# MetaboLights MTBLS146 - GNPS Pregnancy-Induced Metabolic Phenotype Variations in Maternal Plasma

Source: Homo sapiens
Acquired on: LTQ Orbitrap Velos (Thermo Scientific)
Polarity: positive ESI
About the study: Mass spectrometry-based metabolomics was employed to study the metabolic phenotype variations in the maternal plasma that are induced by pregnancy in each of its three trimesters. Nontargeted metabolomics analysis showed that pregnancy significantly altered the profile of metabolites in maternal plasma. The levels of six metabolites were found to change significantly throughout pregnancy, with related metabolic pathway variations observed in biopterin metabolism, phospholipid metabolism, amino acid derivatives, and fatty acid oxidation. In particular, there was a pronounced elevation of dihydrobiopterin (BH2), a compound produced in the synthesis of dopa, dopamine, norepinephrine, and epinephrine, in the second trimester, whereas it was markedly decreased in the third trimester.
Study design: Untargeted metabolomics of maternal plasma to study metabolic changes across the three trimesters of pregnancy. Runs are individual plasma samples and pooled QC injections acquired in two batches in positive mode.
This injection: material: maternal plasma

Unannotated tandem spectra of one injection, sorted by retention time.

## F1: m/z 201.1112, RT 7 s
strong (>30%): 129.058 183.107
medium (5-30%): 111.075 147.156 169.010
weak (<5%): 156.988 165.077 173.075

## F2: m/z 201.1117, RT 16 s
strong (>30%): 129.077 183.131
medium (5-30%): 111.095 147.109 169.027
weak (<5%): 101.127 153.066 155.002 157.113 165.137 173.139

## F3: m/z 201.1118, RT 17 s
strong (>30%): 129.116 183.142
medium (5-30%): 111.113 147.076 169.044
weak (<5%): 153.082 155.143 157.057 165.171 173.068

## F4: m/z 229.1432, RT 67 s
strong (>30%): 129.104 147.061 211.092
medium (5-30%): 111.107 193.108
weak (<5%): 101.129 141.077 197.102

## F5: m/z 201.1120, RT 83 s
strong (>30%): 111.108 129.102 183.108
medium (5-30%): 147.071 169.046
weak (<5%): 153.142 155.050 157.061 173.077

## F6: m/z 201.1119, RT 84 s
strong (>30%): 129.062 183.105
medium (5-30%): 111.090 147.083 168.994
weak (<5%): 101.130 154.981 157.021 165.177 173.013

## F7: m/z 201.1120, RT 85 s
strong (>30%): 129.076 183.097
medium (5-30%): 111.092 147.055 168.971
weak (<5%): 101.090 154.962 157.094 165.156 173.015

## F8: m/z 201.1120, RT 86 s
strong (>30%): 129.066 183.089
medium (5-30%): 111.078 147.072 169.026
weak (<5%): 155.013 157.009 173.019

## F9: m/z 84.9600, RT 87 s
strong (>30%): 57.036 67.067
weak (<5%): 56.067

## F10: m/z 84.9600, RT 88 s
strong (>30%): 57.097 67.157 71.193
medium (5-30%): 59.064

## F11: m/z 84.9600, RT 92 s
strong (>30%): 57.219 71.227
medium (5-30%): 55.131 59.159 67.076

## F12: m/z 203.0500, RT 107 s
strong (>30%): 129.164
medium (5-30%): 83.052 143.142 185.176
weak (<5%): 81.039 112.965

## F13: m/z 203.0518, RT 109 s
strong (>30%): 129.149 143.020
medium (5-30%): 82.973 113.126 185.112
weak (<5%): 81.030 159.139

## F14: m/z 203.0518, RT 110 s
strong (>30%): 143.087
medium (5-30%): 112.151 113.149 185.081
weak (<5%): 175.052

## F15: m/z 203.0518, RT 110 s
strong (>30%): 142.971
medium (5-30%): 113.145 185.074
weak (<5%): 159.080

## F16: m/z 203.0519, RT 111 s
strong (>30%): 143.102
medium (5-30%): 185.102
weak (<5%): 159.094

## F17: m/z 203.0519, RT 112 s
strong (>30%): 143.007
medium (5-30%): 83.090 129.127 185.151

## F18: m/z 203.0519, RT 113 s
strong (>30%): 143.103
medium (5-30%): 185.056
weak (<5%): 131.028 175.102

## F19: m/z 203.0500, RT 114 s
strong (>30%): 143.037 185.145
medium (5-30%): 88.061 113.050 158.179
weak (<5%): 70.082 130.876

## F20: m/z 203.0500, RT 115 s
strong (>30%): 116.040 143.034 158.106 185.111
medium (5-30%): 83.068 94.066 121.114 129.050 172.176
weak (<5%): 80.981 102.075 133.055 160.109 175.167 188.035

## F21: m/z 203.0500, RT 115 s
strong (>30%): 116.134 142.980 158.161 172.146
medium (5-30%): 185.082
weak (<5%): 83.058 113.145 132.062 141.077 147.160

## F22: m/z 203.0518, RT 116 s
strong (>30%): 116.133 133.087 158.094 172.105
medium (5-30%): 143.104 175.057 185.150
weak (<5%): 71.095 83.092 129.162 185.874

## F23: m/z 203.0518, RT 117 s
strong (>30%): 116.067 158.169
medium (5-30%): 129.174 142.939 159.047 185.112
weak (<5%): 143.888 145.073 146.181 159.998 161.080

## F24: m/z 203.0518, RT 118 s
strong (>30%): 116.111 133.064 158.165 172.135 185.133
medium (5-30%): 100.125 126.170 143.111 186.181
weak (<5%): 175.119

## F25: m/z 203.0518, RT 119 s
strong (>30%): 100.114 116.100 143.007 158.136 172.064 185.184
medium (5-30%): 113.094 115.141 125.118 126.120 133.174 186.144
weak (<5%): 82.977 159.077 171.194 175.101

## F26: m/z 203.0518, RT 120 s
strong (>30%): 100.089 116.116 133.125 143.037 158.160 172.095 185.160
medium (5-30%): 72.083 115.141 125.107 126.096 186.188
weak (<5%): 112.017 167.191 175.193

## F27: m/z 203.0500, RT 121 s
strong (>30%): 116.042 143.111 158.091 172.063 185.186
medium (5-30%): 113.107 115.140 126.084 158.999 186.147
weak (<5%): 80.896 161.123 166.897 175.089

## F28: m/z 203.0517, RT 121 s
strong (>30%): 100.044 116.063 143.111 158.117 172.099 185.038
medium (5-30%): 126.130 128.107 133.084 156.961 159.059 175.120
weak (<5%): 114.155 137.085

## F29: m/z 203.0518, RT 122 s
strong (>30%): 143.029 172.118 185.155
medium (5-30%): 83.080 126.101 174.952
weak (<5%): 81.022 112.967 145.955 157.121 159.089 164.994 186.239

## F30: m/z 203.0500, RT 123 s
strong (>30%): 100.139 116.132 143.102 158.141 172.182 185.082
medium (5-30%): 99.112 133.175 175.114 186.039
weak (<5%): 83.042 128.073 146.093 159.005 161.161 171.088
